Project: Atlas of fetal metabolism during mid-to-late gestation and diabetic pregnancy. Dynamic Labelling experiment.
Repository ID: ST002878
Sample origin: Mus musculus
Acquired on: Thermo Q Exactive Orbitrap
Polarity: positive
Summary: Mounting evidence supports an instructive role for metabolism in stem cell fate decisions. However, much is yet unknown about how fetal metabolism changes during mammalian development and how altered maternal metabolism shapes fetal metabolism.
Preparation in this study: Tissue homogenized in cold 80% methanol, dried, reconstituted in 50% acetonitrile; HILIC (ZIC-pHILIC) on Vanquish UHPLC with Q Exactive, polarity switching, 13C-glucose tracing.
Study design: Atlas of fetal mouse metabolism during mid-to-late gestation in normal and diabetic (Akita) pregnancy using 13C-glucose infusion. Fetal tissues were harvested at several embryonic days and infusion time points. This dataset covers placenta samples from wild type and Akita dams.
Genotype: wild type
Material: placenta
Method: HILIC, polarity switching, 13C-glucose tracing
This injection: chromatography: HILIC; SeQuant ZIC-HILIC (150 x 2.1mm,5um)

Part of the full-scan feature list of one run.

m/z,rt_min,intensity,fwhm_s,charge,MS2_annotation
251.1595,11.46,2.5e6,17,1,C10H23N2O5+
257.1795,11.46,8.5e5,17,1,
233.1491,11.46,3.1e5,17,1,
254.1695,11.46,1.5e5,17,1,
523.9964,11.46,1.5e5,20,1,
128.9534,11.63,1.4e5,50,-,
246.1806,11.79,2.1e6,16,1,C11H24N3O3+
325.1595,11.79,2.5e5,20,1,
129.1022,11.85,3.3e5,10,1,
147.1125,11.90,1.4e7,20,1,
130.0862,11.90,8.1e6,20,1,C6H12NO2+
169.0944,11.90,1.3e6,20,1,
148.1158,11.90,9.0e5,20,1,
84.0812,11.90,9.0e5,17,1,
191.0763,11.90,7.5e5,20,1,
131.0895,11.90,5.8e5,20,1,
358.1996,11.90,5.4e5,20,1,
359.1631,11.90,1.7e5,17,1,
113.1158,12.07,1.3e5,17,-,
175.1186,12.34,2.2e7,20,1,Arginine; C6H14N4O2 [M+H]+
176.1161,12.34,3.1e5,23,1,
158.0922,12.34,2.9e5,20,1,C6H12N3O2+
197.1005,12.34,2.8e5,17,1,Arginine; C6H14N4O2 [M+Na]+
116.0707,12.34,2.1e5,23,1,
130.0974,12.34,1.6e5,20,1,
386.2055,12.34,1.6e5,17,1,
219.0822,12.34,1.3e5,17,-,
113.1155,12.40,1.4e5,71,-,
79.0217,12.46,4.0e5,163,-,
344.0578,12.56,9.1e5,13,1,C11H15NNaO10+
322.0759,12.56,7.2e5,13,1,C11H16NO10+
304.0654,12.56,1.7e5,13,1,
366.0397,12.56,1.3e5,13,1,
189.1343,12.67,4.7e6,20,1,Homoarginine; C7H16N4O2 [M+H]+
144.1130,12.67,1.0e5,20,1,
113.1155,13.65,1.1e5,62,-,
79.0217,13.93,4.1e5,100,-,
72.0814,14.84,2.9e5,114,-,
168.9458,15.29,1.8e5,47,-,
79.0217,15.40,4.4e5,85,-,
